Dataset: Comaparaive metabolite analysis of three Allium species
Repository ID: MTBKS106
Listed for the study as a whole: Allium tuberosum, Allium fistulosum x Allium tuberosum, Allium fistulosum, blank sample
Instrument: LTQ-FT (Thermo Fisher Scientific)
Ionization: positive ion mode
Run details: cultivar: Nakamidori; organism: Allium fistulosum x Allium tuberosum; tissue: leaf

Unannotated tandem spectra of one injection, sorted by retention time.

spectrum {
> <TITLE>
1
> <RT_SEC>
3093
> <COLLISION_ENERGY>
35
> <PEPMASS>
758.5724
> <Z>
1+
# ProductMz,int
433.238,307
478.084,645
478.894,271
496.383,679
497.332,223
502.435,999
519.213,251
520.208,285
563.312,170
575.442,600
579.952,135
711.627,350
740.051,152
741.610,293
}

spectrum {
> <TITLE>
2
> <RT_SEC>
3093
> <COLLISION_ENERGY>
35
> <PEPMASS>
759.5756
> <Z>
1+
# ProductMz,int
310.136,138
455.462,157
478.197,539
494.514,126
496.353,721
497.312,474
502.387,999
503.046,150
519.162,176
669.368,173
723.487,173
727.756,305
741.641,124
743.302,123
}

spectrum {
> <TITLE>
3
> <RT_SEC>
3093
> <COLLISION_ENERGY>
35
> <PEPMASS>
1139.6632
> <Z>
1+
# ProductMz,int
1010.548,36
1053.660,26
1081.648,999
1082.749,71
1111.661,22
1121.593,389
1122.591,41
}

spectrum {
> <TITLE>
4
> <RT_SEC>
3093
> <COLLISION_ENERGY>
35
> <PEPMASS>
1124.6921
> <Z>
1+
# ProductMz,int
863.595,23
864.491,26
994.611,58
995.664,65
1037.632,20
1038.702,38
1065.640,682
1066.613,999
1067.647,44
1095.679,28
1096.753,33
1105.619,146
1106.686,220
}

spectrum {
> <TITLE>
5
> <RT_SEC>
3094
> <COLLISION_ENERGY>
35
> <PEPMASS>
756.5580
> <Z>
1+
# ProductMz,int
388.417,205
400.146,272
478.309,624
495.262,309
496.337,398
500.402,999
502.202,203
546.305,190
682.066,195
696.341,274
727.964,336
737.675,363
738.402,262
739.119,243
}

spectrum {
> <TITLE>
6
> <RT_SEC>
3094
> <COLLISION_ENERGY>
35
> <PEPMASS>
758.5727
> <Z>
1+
# ProductMz,int
340.669,153
352.878,111
418.966,160
477.924,204
496.449,999
497.350,74
501.355,232
502.288,879
530.581,105
532.741,121
553.303,242
712.447,105
740.007,116
741.684,102
}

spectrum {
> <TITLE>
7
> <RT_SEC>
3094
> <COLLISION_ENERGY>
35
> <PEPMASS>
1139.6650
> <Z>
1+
# ProductMz,int
1010.543,42
1053.609,23
1081.527,999
1082.600,94
1111.513,25
1121.614,410
1122.751,39
}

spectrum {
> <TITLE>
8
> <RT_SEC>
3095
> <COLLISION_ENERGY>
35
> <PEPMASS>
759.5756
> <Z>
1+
# ProductMz,int
369.152,55
471.847,77
474.089,150
478.464,448
482.436,160
496.358,429
502.326,999
503.286,167
520.461,118
528.989,62
553.216,115
585.137,75
723.637,63
758.008,108
}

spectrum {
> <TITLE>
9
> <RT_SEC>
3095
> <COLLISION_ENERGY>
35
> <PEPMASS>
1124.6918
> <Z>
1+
# ProductMz,int
864.504,23
994.600,60
995.681,68
1037.617,27
1038.581,39
1065.595,719
1066.632,999
1067.598,53
1095.592,34
1096.708,32
1105.647,150
1106.651,266
}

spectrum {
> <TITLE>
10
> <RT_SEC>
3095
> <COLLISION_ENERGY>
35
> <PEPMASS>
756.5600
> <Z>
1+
# ProductMz,int
478.444,998
496.428,795
500.246,999
545.241,196
573.848,228
594.762,288
627.974,188
660.676,180
708.159,184
711.047,215
725.309,186
738.251,178
740.506,251
747.058,180
}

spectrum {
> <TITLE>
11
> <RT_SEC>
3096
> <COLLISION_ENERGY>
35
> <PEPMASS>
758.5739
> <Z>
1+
# ProductMz,int
307.188,193
418.733,163
419.335,194
478.359,909
484.819,158
496.356,999
502.374,991
518.976,270
520.512,169
553.475,242
575.274,426
724.101,188
739.379,252
742.891,619
}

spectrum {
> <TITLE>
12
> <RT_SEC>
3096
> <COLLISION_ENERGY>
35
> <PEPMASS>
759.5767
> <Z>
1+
# ProductMz,int
422.345,163
478.412,655
480.878,159
496.361,772
497.278,183
502.415,999
503.472,371
520.222,119
553.426,545
588.163,119
600.567,124
620.963,362
700.632,158
741.591,101
}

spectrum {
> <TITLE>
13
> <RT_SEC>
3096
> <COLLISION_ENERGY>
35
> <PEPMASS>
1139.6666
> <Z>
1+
# ProductMz,int
1010.521,43
1053.598,23
1081.618,999
1082.700,84
1111.600,25
1121.604,359
1122.728,41
}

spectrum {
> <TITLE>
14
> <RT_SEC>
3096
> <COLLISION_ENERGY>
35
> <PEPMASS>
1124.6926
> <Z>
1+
# ProductMz,int
994.715,35
995.658,69
1038.762,43
1065.667,377
1066.646,999
1067.627,69
1096.761,31
1105.675,80
1106.640,247
1107.649,21
}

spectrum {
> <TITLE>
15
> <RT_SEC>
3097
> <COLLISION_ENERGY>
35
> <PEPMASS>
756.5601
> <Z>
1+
# ProductMz,int
352.956,199
496.432,999
500.341,765
518.033,286
549.089,361
575.340,176
662.487,160
682.532,162
695.662,208
734.928,204
738.135,416
738.790,198
739.667,322
741.371,150
}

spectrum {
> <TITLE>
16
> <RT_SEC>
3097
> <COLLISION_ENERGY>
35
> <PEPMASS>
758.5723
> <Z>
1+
# ProductMz,int
355.152,245
416.028,325
478.571,531
479.388,244
496.364,981
501.423,245
502.599,999
520.194,276
579.447,466
646.361,245
722.355,294
736.456,261
740.506,259
742.179,455
}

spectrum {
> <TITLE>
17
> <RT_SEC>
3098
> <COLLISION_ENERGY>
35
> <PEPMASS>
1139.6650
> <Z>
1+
# ProductMz,int
1010.558,38
1053.592,27
1081.565,999
1082.688,105
1111.779,26
1121.599,380
1122.597,41
}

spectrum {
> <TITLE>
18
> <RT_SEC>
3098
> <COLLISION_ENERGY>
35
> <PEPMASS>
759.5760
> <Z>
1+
# ProductMz,int
478.237,670
479.465,262
496.412,769
497.253,333
502.301,999
503.438,146
520.487,165
553.389,106
575.407,97
591.342,119
631.052,144
659.706,133
723.241,158
735.533,156
}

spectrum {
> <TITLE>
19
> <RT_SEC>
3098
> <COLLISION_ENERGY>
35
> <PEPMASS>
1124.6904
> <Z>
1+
# ProductMz,int
864.448,27
994.593,32
995.615,78
1038.697,42
1065.744,446
1066.646,999
1067.580,59
1096.587,44
1105.870,96
1106.682,244
1107.552,22
}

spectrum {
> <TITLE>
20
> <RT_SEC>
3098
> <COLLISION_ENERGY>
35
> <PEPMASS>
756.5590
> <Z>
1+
# ProductMz,int
262.993,298
478.500,870
486.196,324
496.211,587
500.419,883
532.646,253
548.835,576
575.403,371
594.372,999
711.497,437
713.543,822
727.791,257
738.372,714
740.145,296
}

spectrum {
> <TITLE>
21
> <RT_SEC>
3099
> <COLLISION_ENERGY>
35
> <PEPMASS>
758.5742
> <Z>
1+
# ProductMz,int
281.217,189
348.344,219
427.137,478
478.543,999
490.268,124
496.606,826
502.354,982
520.384,189
553.567,438
575.357,194
613.403,155
708.741,209
711.584,185
741.862,657
}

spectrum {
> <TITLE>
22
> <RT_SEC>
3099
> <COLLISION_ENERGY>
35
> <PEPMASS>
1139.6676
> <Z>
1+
# ProductMz,int
1010.526,45
1053.595,30
1081.556,999
1082.629,89
1111.696,23
1121.629,409
1122.649,26
}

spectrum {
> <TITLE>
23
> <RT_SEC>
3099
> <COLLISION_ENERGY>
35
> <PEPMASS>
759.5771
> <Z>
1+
# ProductMz,int
275.103,262
347.871,449
383.978,149
478.396,538
496.237,907
497.381,468
502.419,999
503.214,113
520.143,96
553.911,375
667.481,127
715.304,128
740.987,536
742.375,333
}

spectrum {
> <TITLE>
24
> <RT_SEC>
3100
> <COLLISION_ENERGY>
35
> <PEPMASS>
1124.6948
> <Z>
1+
# ProductMz,int
863.543,21
994.634,53
995.621,74
1037.662,24
1038.659,35
1065.647,688
1066.687,999
1067.616,63
1095.639,23
1096.736,39
1105.628,152
1106.636,234
}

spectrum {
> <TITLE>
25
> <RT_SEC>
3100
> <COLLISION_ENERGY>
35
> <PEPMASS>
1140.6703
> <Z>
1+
# ProductMz,int
1010.628,42
1011.583,25
1053.616,33
1054.563,25
1081.581,999
1082.622,731
1083.613,34
1111.558,24
1112.591,20
1121.573,385
1122.627,279
}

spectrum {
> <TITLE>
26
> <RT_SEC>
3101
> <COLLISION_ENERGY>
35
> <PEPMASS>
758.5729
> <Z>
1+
# ProductMz,int
248.204,90
375.384,125
496.289,377
500.201,131
502.362,999
519.209,151
520.103,90
575.752,199
577.412,107
626.179,81
645.569,122
685.342,70
736.336,146
742.102,85
}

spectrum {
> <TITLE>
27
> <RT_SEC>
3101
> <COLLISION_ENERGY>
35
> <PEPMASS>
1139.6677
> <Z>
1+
# ProductMz,int
1010.596,49
1053.636,30
1081.626,999
1082.551,85
1111.646,30
1121.615,370
1122.633,38
}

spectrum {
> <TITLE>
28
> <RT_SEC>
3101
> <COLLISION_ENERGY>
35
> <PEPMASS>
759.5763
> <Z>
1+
# ProductMz,int
446.208,150
478.252,359
479.414,269
480.472,135
496.223,697
497.169,157
502.357,999
503.572,341
536.848,167
553.312,361
629.923,187
699.476,199
722.827,169
740.688,190
}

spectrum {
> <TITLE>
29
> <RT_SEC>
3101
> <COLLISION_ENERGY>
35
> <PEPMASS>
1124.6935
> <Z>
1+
# ProductMz,int
994.661,33
995.618,69
1038.717,49
1062.742,29
1065.750,417
1066.630,999
1067.638,79
1096.617,28
1105.899,94
1106.690,223
1107.667,21
}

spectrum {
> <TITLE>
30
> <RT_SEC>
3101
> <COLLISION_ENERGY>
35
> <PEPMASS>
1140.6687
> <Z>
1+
# ProductMz,int
1010.588,47
1011.554,33
1053.630,34
1054.632,26
1081.650,999
1082.623,834
1083.649,36
1111.573,30
1112.678,23
1121.575,366
1122.626,328
}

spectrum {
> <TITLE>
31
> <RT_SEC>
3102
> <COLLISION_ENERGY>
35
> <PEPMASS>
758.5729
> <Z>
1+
# ProductMz,int
281.173,173
478.549,628
496.550,999
502.497,670
506.609,211
520.519,175
553.392,848
617.505,233
629.712,207
705.664,402
722.314,194
726.405,356
740.686,247
741.905,216
}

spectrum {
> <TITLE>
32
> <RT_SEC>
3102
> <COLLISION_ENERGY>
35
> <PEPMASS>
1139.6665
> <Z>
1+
# ProductMz,int
1010.525,34
1053.572,32
1081.573,999
1082.717,86
1111.486,23
1121.613,384
1122.705,24
}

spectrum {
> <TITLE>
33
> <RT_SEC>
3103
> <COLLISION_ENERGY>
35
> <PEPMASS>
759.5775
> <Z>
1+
# ProductMz,int
378.461,93
419.477,100
478.580,183
496.345,297
497.516,212
502.160,999
503.360,392
553.409,463
572.299,198
576.632,102
618.373,134
645.617,132
685.170,100
727.283,118
}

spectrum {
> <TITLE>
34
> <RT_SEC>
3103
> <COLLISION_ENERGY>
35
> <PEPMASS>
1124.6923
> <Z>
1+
# ProductMz,int
864.548,24
994.604,66
995.627,70
1037.750,25
1038.795,35
1062.730,23
1065.696,790
1066.645,999
1067.599,87
1095.647,32
1096.644,37
1105.580,186
1106.616,252
}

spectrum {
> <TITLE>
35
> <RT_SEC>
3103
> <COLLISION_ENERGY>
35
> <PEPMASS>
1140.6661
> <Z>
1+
# ProductMz,int
1010.580,36
1011.580,38
1053.720,24
1054.613,26
1081.626,840
1082.593,999
1083.639,59
1111.684,22
1112.729,31
1121.621,324
1122.663,402
}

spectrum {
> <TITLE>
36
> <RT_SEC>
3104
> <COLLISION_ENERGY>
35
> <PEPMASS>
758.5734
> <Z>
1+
# ProductMz,int
224.993,284
374.200,241
428.681,189
478.308,999
481.016,157
496.467,508
502.462,711
503.466,171
518.998,420
575.566,258
712.798,309
714.091,188
738.641,348
741.883,165
}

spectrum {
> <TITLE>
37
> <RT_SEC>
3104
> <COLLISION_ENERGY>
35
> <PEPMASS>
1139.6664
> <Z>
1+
# ProductMz,int
1010.560,42
1053.631,30
1081.604,999
1082.633,88
1111.638,26
1121.573,400
1122.715,34
}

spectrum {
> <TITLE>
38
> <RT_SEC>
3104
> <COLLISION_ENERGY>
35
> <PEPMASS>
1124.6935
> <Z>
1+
# ProductMz,int
863.543,23
864.582,23
994.559,42
995.593,78
1037.614,25
1038.655,33
1065.653,547
1066.648,999
1067.629,76
1095.693,23
1096.671,37
1105.796,159
1106.701,238
1107.770,22
}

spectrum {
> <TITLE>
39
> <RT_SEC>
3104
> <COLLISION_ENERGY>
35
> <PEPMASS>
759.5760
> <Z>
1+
# ProductMz,int
351.252,182
461.692,187
478.385,640
480.267,187
496.211,999
497.398,340
502.080,958
503.056,162
503.674,404
553.357,630
578.530,287
621.690,210
688.615,249
723.766,337
}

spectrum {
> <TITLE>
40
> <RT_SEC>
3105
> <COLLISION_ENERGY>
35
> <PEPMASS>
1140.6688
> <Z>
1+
# ProductMz,int
1010.586,41
1011.610,38
1053.650,29
1054.629,35
1081.694,931
1082.640,999
1083.692,35
1111.687,24
1112.699,25
1121.630,326
1122.636,410
1123.763,22
}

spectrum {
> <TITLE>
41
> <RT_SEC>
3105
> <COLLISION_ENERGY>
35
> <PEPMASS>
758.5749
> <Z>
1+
# ProductMz,int
364.431,340
416.487,419
478.432,566
496.460,999
497.521,278
502.286,648
519.449,636
520.309,512
574.925,340
596.322,699
683.600,609
727.166,449
740.381,692
742.215,264
}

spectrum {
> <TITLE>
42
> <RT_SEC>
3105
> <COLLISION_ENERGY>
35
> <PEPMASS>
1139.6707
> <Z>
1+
# ProductMz,int
1010.520,35
1053.607,37
1081.575,999
1082.573,97
1111.603,34
1121.599,380
1122.733,34
}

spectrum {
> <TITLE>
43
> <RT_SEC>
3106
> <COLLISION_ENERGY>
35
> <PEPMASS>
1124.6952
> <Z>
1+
# ProductMz,int
994.536,35
995.599,77
1038.677,25
1065.661,420
1066.610,999
1067.566,70
1096.656,35
1105.662,88
1106.675,235
1107.740,22
}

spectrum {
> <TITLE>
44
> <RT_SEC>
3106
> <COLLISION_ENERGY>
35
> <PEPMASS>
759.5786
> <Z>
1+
# ProductMz,int
319.303,127
328.023,228
416.830,142
478.339,613
496.433,999
498.595,157
502.472,760
504.191,166
552.136,205
553.480,611
575.636,158
717.934,190
741.644,125
742.675,208
}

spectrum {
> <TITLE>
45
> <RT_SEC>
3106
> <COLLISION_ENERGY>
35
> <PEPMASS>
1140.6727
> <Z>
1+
# ProductMz,int
1010.582,42
1011.565,41
1053.641,32
1054.578,21
1081.663,999
1082.640,829
1083.744,34
1111.656,21
1112.596,22
1121.640,407
1122.655,343
1123.733,23
}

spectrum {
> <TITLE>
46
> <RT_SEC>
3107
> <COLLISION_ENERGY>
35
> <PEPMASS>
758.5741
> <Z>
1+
# ProductMz,int
428.977,107
443.183,118
478.465,403
488.974,103
496.276,999
501.115,293
502.327,885
503.543,234
553.482,232
573.168,160
684.812,152
715.912,123
740.440,265
742.453,453
}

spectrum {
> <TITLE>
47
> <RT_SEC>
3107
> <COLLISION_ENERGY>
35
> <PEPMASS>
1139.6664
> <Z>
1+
# ProductMz,int
1010.571,37
1053.614,27
1081.618,999
1082.760,76
1111.749,30
1121.611,377
1122.650,34
}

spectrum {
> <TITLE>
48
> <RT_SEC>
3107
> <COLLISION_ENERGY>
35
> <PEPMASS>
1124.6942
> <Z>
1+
# ProductMz,int
864.475,25
994.711,42
995.639,66
1038.587,38
1065.675,491
1066.640,999
1067.692,72
1096.727,38
1105.657,112
1106.695,238
1107.707,21
}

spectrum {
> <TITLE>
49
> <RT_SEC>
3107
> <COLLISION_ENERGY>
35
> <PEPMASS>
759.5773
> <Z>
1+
# ProductMz,int
381.342,189
478.420,428
479.260,166
481.095,185
496.308,999
501.332,237
502.573,950
503.480,313
519.846,170
553.730,742
575.324,246
714.797,154
724.090,168
742.489,370
}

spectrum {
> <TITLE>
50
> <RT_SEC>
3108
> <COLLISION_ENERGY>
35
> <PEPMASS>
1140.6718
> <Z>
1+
# ProductMz,int
1010.507,35
1011.598,42
1053.671,25
1054.632,29
1081.599,733
1082.590,999
1083.651,61
1111.548,22
1112.619,28
1121.628,236
1122.658,456
1123.687,26
}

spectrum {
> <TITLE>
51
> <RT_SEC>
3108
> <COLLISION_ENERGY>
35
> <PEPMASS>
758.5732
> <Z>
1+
# ProductMz,int
400.235,222
414.942,285
478.330,603
488.485,274
496.273,368
501.086,261
502.292,999
529.205,241
575.398,375
620.093,224
738.885,318
740.312,290
740.960,458
741.939,259
}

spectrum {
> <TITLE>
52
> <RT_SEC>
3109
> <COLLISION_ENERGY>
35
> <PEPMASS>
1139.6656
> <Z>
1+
# ProductMz,int
1010.553,35
1053.653,29
1081.591,999
1082.696,90
1111.625,28
1121.589,370
1122.687,30
}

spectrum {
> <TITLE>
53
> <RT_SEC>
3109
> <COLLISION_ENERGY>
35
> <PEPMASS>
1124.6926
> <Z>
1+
# ProductMz,int
864.565,24
994.570,47
995.615,73
1038.665,36
1065.665,421
1066.635,999
1067.663,58
1095.599,21
1096.742,30
1105.609,111
1106.634,268
}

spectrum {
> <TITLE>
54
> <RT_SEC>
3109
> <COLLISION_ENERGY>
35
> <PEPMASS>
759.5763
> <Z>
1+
# ProductMz,int
269.055,154
385.778,138
411.215,237
438.796,130
478.345,999
479.291,167
496.214,831
502.401,779
503.403,527
520.192,142
553.893,690
554.704,160
575.488,166
653.875,124
}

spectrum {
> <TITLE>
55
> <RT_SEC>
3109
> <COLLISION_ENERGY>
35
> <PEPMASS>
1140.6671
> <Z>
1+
# ProductMz,int
1010.550,47
1011.565,26
1053.562,25
1054.626,29
1081.614,969
1082.597,999
1083.594,52
1111.665,34
1112.631,29
1121.629,424
1122.661,407
}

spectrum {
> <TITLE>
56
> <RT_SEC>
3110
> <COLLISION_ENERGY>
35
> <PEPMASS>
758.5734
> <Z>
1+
# ProductMz,int
321.894,269
404.742,172
428.931,253
478.508,418
496.273,295
501.480,225
502.327,999
504.221,237
574.969,547
575.809,188
599.720,176
681.019,194
711.670,349
728.470,168
}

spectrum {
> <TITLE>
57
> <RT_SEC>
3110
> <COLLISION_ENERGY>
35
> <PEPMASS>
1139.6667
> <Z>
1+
# ProductMz,int
1010.510,46
1053.559,25
1081.594,999
1082.657,86
1111.615,35
1121.622,364
1122.714,35
}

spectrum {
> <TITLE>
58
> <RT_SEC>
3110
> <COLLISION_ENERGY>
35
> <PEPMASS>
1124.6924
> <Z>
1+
# ProductMz,int
994.580,31
995.650,70
1038.753,42
1065.783,369
1066.659,999
1067.745,67
1096.731,45
1105.576,60
1106.625,286
}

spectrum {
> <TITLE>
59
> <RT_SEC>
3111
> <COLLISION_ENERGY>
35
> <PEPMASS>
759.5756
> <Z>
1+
# ProductMz,int
280.996,126
327.897,77
478.448,297
479.433,247
496.437,680
502.411,999
504.314,108
519.590,184
553.622,334
596.529,107
608.306,66
659.994,105
740.643,72
741.573,79
}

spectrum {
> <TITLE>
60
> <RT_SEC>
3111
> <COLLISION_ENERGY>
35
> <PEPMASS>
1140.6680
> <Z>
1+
# ProductMz,int
1010.603,51
1011.718,41
1053.601,28
1054.665,29
1081.615,999
1082.595,959
1083.558,35
1111.668,34
1112.689,22
1121.622,379
1122.631,367
}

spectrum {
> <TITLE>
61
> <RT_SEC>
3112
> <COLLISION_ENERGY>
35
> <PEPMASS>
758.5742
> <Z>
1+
# ProductMz,int
265.176,76
457.944,105
478.293,244
496.481,172
502.252,999
519.680,104
553.387,145
586.627,92
617.996,190
647.479,121
690.700,83
737.285,83
739.664,170
742.057,207
}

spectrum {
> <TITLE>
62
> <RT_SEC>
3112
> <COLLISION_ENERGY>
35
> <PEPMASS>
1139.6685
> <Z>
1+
# ProductMz,int
1010.557,43
1053.558,29
1081.606,999
1082.691,106
1111.628,26
1121.605,430
1122.666,30
}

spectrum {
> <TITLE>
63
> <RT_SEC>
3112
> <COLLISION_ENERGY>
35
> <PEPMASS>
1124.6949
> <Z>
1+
# ProductMz,int
864.563,26
994.755,36
995.670,66
1038.673,49
1065.830,498
1066.704,999
1067.715,84
1096.616,43
1105.760,110
1106.679,279
1107.709,20
}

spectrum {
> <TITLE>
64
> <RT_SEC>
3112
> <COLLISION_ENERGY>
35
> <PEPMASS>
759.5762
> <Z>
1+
# ProductMz,int
471.725,210
476.047,228
478.093,834
479.469,180
480.349,231
496.439,552
497.253,284
502.249,999
503.463,530
575.536,475
617.683,174
685.099,321
741.946,224
742.802,182
}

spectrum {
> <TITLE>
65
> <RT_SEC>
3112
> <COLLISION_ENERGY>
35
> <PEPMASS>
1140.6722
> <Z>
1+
# ProductMz,int
1010.588,36
1011.695,32
1053.611,27
1054.624,26
1081.621,938
1082.591,999
1083.627,37
1111.531,27
1112.688,32
1121.681,365
1122.666,352
1123.734,20
}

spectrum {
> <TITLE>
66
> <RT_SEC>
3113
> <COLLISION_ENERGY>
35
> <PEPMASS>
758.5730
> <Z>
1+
# ProductMz,int
321.201,128
353.209,283
478.373,601
496.196,256
502.401,999
503.191,100
520.215,91
532.555,87
561.680,169
575.368,274
653.346,146
700.705,121
740.488,141
742.200,236
}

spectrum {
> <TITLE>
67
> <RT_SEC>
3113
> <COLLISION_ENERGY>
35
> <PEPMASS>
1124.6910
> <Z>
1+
# ProductMz,int
864.480,21
994.596,42
995.606,59
1038.707,40
1065.645,420
1066.612,999
1067.573,58
1095.824,21
1096.651,42
1105.644,91
1106.642,240
}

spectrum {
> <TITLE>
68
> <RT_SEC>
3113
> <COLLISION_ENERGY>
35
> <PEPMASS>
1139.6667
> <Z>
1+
# ProductMz,int
1010.528,40
1053.544,33
1081.595,999
1082.706,69
1111.565,32
1121.609,391
1122.633,32
}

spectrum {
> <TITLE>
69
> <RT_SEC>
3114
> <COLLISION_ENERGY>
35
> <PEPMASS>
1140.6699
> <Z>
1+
# ProductMz,int
1010.544,38
1011.586,29
1053.637,30
1054.656,20
1081.621,999
1082.611,719
1083.651,37
1111.605,31
1121.613,372
1122.601,296
}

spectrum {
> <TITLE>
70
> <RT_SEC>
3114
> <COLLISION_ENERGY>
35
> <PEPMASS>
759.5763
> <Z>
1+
# ProductMz,int
398.843,320
478.528,649
486.297,292
496.319,830
502.253,999
503.232,721
553.320,562
554.151,351
575.179,297
577.891,249
684.466,371
698.756,380
730.756,255
741.473,529
}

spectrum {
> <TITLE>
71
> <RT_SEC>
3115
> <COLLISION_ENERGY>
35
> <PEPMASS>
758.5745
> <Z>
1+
# ProductMz,int
281.074,139
282.020,160
355.427,136
478.402,213
496.245,570
500.916,170
502.304,999
520.024,292
629.471,180
647.293,149
711.830,180
739.663,256
740.890,244
741.799,396
}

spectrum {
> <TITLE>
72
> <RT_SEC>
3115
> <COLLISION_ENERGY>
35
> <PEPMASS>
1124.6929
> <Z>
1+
# ProductMz,int
899.656,21
994.578,32
995.526,78
1038.762,39
1065.717,494
1066.651,999
1067.610,63
1096.695,26
1105.613,95
1106.656,268
1107.775,21
}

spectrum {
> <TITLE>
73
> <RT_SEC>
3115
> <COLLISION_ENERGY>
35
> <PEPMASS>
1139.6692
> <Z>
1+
# ProductMz,int
1010.543,42
1053.612,36
1081.607,999
1082.620,80
1111.564,33
1121.628,347
1122.670,47
}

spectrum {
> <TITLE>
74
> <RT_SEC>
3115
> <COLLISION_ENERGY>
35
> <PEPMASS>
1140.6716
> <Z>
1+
# ProductMz,int
1010.644,39
1011.618,43
1053.572,21
1054.678,34
1081.612,919
1082.626,999
1083.715,46
1111.598,22
1112.653,30
1121.645,314
1122.621,419
}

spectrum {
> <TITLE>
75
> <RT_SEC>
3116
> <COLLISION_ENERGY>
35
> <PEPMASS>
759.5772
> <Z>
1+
# ProductMz,int
476.440,417
478.252,727
496.252,710
502.486,710
503.391,554
520.187,274
521.502,312
537.130,372
553.403,999
575.670,332
632.803,233
641.810,228
723.347,222
741.014,375
}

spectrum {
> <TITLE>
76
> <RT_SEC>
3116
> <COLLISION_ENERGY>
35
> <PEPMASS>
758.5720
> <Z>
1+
# ProductMz,int
325.060,124
429.150,125
478.381,375
479.453,145
489.545,294
496.510,289
501.050,294
502.324,999
519.524,110
535.438,206
593.178,154
712.084,115
722.779,116
740.100,118
}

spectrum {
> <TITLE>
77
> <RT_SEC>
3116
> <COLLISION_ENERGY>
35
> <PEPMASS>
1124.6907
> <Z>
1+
# ProductMz,int
864.581,24
994.645,54
995.588,61
1037.847,27
1038.679,34
1065.658,625
1066.638,999
1067.720,69
1095.673,24
1096.708,31
1105.664,159
1106.680,249
}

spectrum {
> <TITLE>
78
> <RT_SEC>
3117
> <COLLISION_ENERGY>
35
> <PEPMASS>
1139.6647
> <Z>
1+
# ProductMz,int
1010.583,42
1053.695,29
1081.599,999
1082.614,81
1111.689,26
1121.601,369
1122.609,24
}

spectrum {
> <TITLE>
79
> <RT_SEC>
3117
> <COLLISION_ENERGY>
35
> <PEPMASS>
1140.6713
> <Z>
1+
# ProductMz,int
1010.615,41
1011.717,37
1053.634,27
1054.656,22
1081.655,999
1082.631,845
1083.647,28
1111.604,27
1112.672,23
1121.606,366
1122.644,362
}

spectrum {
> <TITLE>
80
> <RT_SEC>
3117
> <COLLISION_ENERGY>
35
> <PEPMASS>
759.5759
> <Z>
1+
# ProductMz,int
377.412,146
478.374,425
482.910,84
496.389,999
502.356,745
503.467,143
575.636,99
619.089,148
623.729,97
685.323,88
712.547,89
713.227,86
740.677,150
741.334,232
}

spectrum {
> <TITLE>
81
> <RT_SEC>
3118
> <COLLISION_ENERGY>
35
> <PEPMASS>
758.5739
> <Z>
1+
# ProductMz,int
257.269,173
281.204,133
341.354,125
378.764,281
466.223,172
478.140,306
496.175,398
502.323,999
520.474,131
575.404,119
668.092,229
674.028,120
721.195,210
737.395,240
}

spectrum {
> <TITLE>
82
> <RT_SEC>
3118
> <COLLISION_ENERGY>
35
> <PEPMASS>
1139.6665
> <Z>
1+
# ProductMz,int
1010.537,39
1053.579,27
1081.620,999
1082.659,86
1111.651,29
1121.630,383
1122.677,31
}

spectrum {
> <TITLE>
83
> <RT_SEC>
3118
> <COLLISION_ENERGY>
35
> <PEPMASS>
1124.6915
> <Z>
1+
# ProductMz,int
864.557,20
994.792,31
995.637,66
1038.813,37
1065.799,386
1066.617,999
1067.655,67
1096.657,52
1105.953,97
1106.671,216
1107.694,23
}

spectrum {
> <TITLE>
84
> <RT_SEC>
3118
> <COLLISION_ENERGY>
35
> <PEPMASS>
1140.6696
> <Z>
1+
# ProductMz,int
1010.563,53
1011.578,36
1053.584,30
1054.570,29
1081.615,999
1082.604,802
1083.673,36
1111.782,29
1112.713,26
1121.617,379
1122.640,339
}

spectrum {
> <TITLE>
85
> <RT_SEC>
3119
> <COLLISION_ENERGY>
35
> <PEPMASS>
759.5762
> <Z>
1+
# ProductMz,int
478.146,194
496.258,999
497.490,334
502.404,557
503.304,399
520.308,295
521.870,163
548.630,215
553.400,889
562.395,206
679.822,193
699.665,355
711.943,327
742.531,194
}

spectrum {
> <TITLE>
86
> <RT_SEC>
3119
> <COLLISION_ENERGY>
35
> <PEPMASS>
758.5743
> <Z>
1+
# ProductMz,int
281.237,274
353.154,128
382.294,150
478.426,345
496.587,999
502.062,941
503.311,212
520.295,165
575.595,504
706.715,391
711.333,280
733.416,298
737.405,417
740.473,548
}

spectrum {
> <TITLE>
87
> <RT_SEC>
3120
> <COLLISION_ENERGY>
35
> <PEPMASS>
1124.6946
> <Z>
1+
# ProductMz,int
863.523,24
994.598,58
995.556,65
1037.663,26
1038.566,42
1065.623,712
1066.626,999
1067.659,61
1095.610,25
1096.699,31
1105.628,151
1106.628,258
1107.753,20
}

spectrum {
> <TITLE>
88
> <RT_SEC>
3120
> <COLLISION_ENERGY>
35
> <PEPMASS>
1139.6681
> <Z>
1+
# ProductMz,int
1010.618,43
1053.635,45
1081.568,999
1082.609,77
1111.649,31
1121.586,389
1122.695,31
}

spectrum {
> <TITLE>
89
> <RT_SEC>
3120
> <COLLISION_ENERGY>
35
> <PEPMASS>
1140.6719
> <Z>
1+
# ProductMz,int
1010.597,28
1011.589,39
1053.696,22
1054.688,24
1081.658,835
1082.608,999
1083.667,57
1111.521,22
1112.679,38
1121.629,329
1122.630,386
}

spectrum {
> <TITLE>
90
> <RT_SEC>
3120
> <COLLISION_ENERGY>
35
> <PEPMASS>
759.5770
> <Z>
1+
# ProductMz,int
282.102,159
478.437,417
496.167,484
497.318,95
502.457,999
503.473,246
520.445,148
551.623,88
553.471,372
554.115,142
575.416,69
577.389,70
629.857,87
741.344,156
}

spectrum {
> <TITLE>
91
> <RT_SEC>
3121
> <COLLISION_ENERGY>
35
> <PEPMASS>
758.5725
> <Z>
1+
# ProductMz,int
279.205,151
346.123,123
369.229,112
478.413,399
496.303,871
502.430,999
519.791,139
520.430,117
537.458,112
570.652,146
681.803,143
701.709,169
712.506,182
739.798,502
}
